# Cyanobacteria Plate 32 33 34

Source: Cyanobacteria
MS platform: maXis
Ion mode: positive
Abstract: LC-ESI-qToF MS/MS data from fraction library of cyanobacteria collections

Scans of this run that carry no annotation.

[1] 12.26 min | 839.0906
108.084:4.2  113.062:3.5  117.091:4.8  150.094:3.9  209.115:3.5
233.189:6.9  265.257:4.4  277.216:9.2  278.213:3.3  291.215:5.3
309.280:100.0  310.282:17.0  321.241:4.3  344.220:5.2  389.252:4.4
429.279:3.6  447.289:5.7  468.306:3.8  511.333:3.5  541.359:3.4
563.378:7.0  564.384:4.4  593.383:4.0  607.398:6.0  622.419:4.3
665.454:5.6  705.490:3.4  724.489:3.5  729.481:3.7  781.536:3.7
814.223:3.7  814.537:4.0  827.560:4.2  837.079:3.7  837.562:5.0
839.096:4.8

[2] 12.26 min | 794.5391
103.074:10.1  117.092:8.6  149.095:8.5  205.147:7.5  219.157:7.0
231.159:8.1  233.177:8.2  309.280:100.0  310.280:16.8  389.246:7.9
433.279:7.5  447.288:11.0  467.278:8.7  467.312:9.2  489.323:7.6
505.334:11.8  518.339:9.3  525.839:11.2  533.346:10.4  533.850:13.0
564.390:9.8  606.403:8.7  607.400:10.8  613.431:13.4  622.418:8.3
638.933:9.8  651.429:7.0  665.448:10.7  679.459:9.5  723.491:10.3
737.496:12.1  791.041:17.2  791.545:9.1  791.586:7.6  792.574:10.1
794.547:16.0

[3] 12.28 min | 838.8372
115.075:9.7  117.089:12.0  133.089:9.2  161.112:8.3  165.091:11.0
175.133:11.2  186.124:8.2  233.185:8.5  255.159:8.4  259.194:8.2
275.203:10.4  277.214:9.2  309.279:100.0  310.280:21.7  331.229:9.2
395.253:8.8  433.277:15.3  447.290:14.2  505.326:8.3  547.376:8.2
549.364:9.6  550.373:9.2  569.369:10.3  607.405:13.0  612.407:8.2
665.443:12.3  679.459:8.0  700.467:11.0  723.482:13.1  735.482:8.6
737.506:8.8  779.512:8.7  781.536:13.9  813.546:8.0  826.566:8.5
836.573:8.8

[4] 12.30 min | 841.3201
99.082:8.0  147.080:9.3  157.121:5.7  175.133:6.8  197.115:6.2
233.192:7.2  275.202:9.5  277.217:9.1  309.278:100.0  310.282:31.2
416.243:5.4  460.304:6.1  467.305:6.1  477.302:5.6  506.332:6.7
517.347:5.6  549.360:9.1  563.370:8.9  583.371:5.3  593.388:6.0
627.411:5.4  663.430:6.5  665.443:5.6  679.455:14.5  680.462:5.4
723.491:6.1  737.502:9.3  767.504:7.0  781.531:5.9  797.542:6.5
825.554:6.0  826.565:6.2  837.552:6.0  838.063:8.1  839.581:6.6
841.321:20.2

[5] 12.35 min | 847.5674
99.080:7.6  115.077:9.8  117.091:8.9  123.094:8.7  143.111:6.7
173.114:10.6  175.133:6.2  186.121:10.7  233.172:7.0  255.158:7.3
289.203:8.3  309.280:6.9  315.193:10.5  332.225:6.5  394.781:7.5
468.801:6.9  505.325:8.6  545.372:6.8  563.369:6.2  605.428:6.7
607.403:12.3  608.409:9.9  619.401:8.7  621.411:8.4  665.442:7.3
680.461:6.2  709.470:12.0  723.490:10.1  767.529:6.2  781.520:15.1
804.787:7.8  825.543:9.4  830.281:9.7  839.582:11.4  845.612:100.0
845.728:6.9

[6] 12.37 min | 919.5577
448.220:6.0  476.258:4.3  477.263:17.9  478.267:6.2  491.244:14.8
503.242:7.0  504.249:4.7  505.251:8.3  506.266:12.3  507.272:5.1
518.227:10.4  519.274:9.2  531.241:5.1  534.259:5.8  535.261:6.4
536.240:10.6  549.248:7.3  562.253:3.9  563.264:19.6  564.268:9.6
565.242:3.9  578.289:16.3  579.278:6.4  580.273:4.8  591.258:5.8
604.268:14.8  605.272:6.1  607.251:6.6  609.266:5.9  622.276:8.4
623.280:5.8  639.274:5.5  651.279:6.8  652.282:4.0  917.574:17.4
919.558:100.0

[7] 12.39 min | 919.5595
460.232:4.3  476.257:4.5  477.263:14.1  478.270:4.1  491.245:9.0
492.247:5.4  503.243:11.5  504.248:5.6  505.257:5.0  506.268:15.2
507.273:9.0  518.231:13.2  519.239:6.1  519.274:9.1  520.279:5.5
531.239:5.9  534.262:8.6  535.263:7.6  536.242:8.1  549.248:6.3
563.263:22.4  564.270:10.5  565.261:4.0  578.288:19.3  579.283:8.7
580.269:4.2  591.261:7.8  604.267:11.4  607.251:6.0  609.269:5.2
622.279:9.7  639.280:6.4  651.283:8.0  901.546:6.3  917.578:12.3
919.559:100.0

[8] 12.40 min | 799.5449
117.089:38.0  161.114:29.9  175.133:31.9  309.280:100.0  310.281:31.9
357.230:26.9  390.255:25.4  409.266:27.4  447.288:25.2  453.293:30.1
489.311:28.6  491.319:25.2  506.335:30.1  524.338:25.2  533.840:27.4
549.361:30.6  563.378:38.3  591.392:32.1  605.396:32.3  607.407:45.2
612.409:26.2  612.906:26.7  621.414:31.9  622.421:45.4  626.420:31.3
651.436:31.3  665.443:35.5  679.462:27.4  723.485:36.1  737.501:27.9
767.525:41.5  779.863:26.2  781.538:26.7  795.536:26.2  796.626:66.7
797.631:38.5

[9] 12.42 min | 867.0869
113.058:11.9  115.077:15.0  117.091:37.9  175.135:20.9  186.122:14.0
208.133:11.9  219.161:12.4  375.232:12.1  389.255:12.7  447.290:13.2
475.304:12.2  482.309:13.5  562.370:12.5  563.374:12.5  576.389:13.2
584.388:12.7  593.386:14.7  605.412:12.4  607.404:13.6  621.419:14.3
635.905:11.3  665.440:23.6  678.973:11.6  753.494:11.9  781.527:14.7
793.533:12.0  816.052:14.0  839.575:11.8  852.582:14.1  852.821:12.2
863.583:13.3  864.078:13.5  864.361:14.3  864.871:17.5  865.347:19.3
867.094:100.0

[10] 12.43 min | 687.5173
155.073:5.0  219.163:5.4  284.267:8.7  665.447:7.4  685.436:14.3
687.515:100.0

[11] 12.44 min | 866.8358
115.074:20.5  117.091:26.1  208.137:15.7  331.209:23.0  395.246:16.0
424.274:16.0  447.291:29.1  453.296:15.7  491.316:32.0  505.332:17.7
511.335:15.3  563.374:19.9  598.895:16.2  607.400:45.7  608.409:17.1
621.413:24.9  651.427:20.3  665.443:44.7  679.452:20.1  709.472:17.8
723.485:27.0  724.493:21.0  767.515:16.3  795.544:19.0  825.555:16.8
848.244:18.5  852.818:18.3  862.581:15.6  862.918:19.2  863.237:20.8
863.354:16.0  863.583:17.4  863.844:27.6  864.363:21.8  864.853:15.7
866.839:100.0

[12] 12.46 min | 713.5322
115.074:2.0  117.090:1.8  185.122:1.2  186.124:1.6  233.180:2.3
241.148:1.7  273.185:1.3  295.700:1.2  373.235:2.0  375.231:1.6
394.250:1.6  430.263:1.1  431.270:1.3  433.272:1.8  447.291:2.0
491.323:1.6  505.331:1.9  511.329:1.6  525.338:1.6  549.371:2.7
555.369:1.6  562.381:1.5  593.386:1.1  607.406:1.2  619.404:1.9
620.381:1.2  626.408:2.0  651.423:1.3  656.444:1.2  665.434:2.0
666.441:1.2  684.455:1.1  696.458:1.9  709.578:1.3  711.426:1.9
713.532:100.0
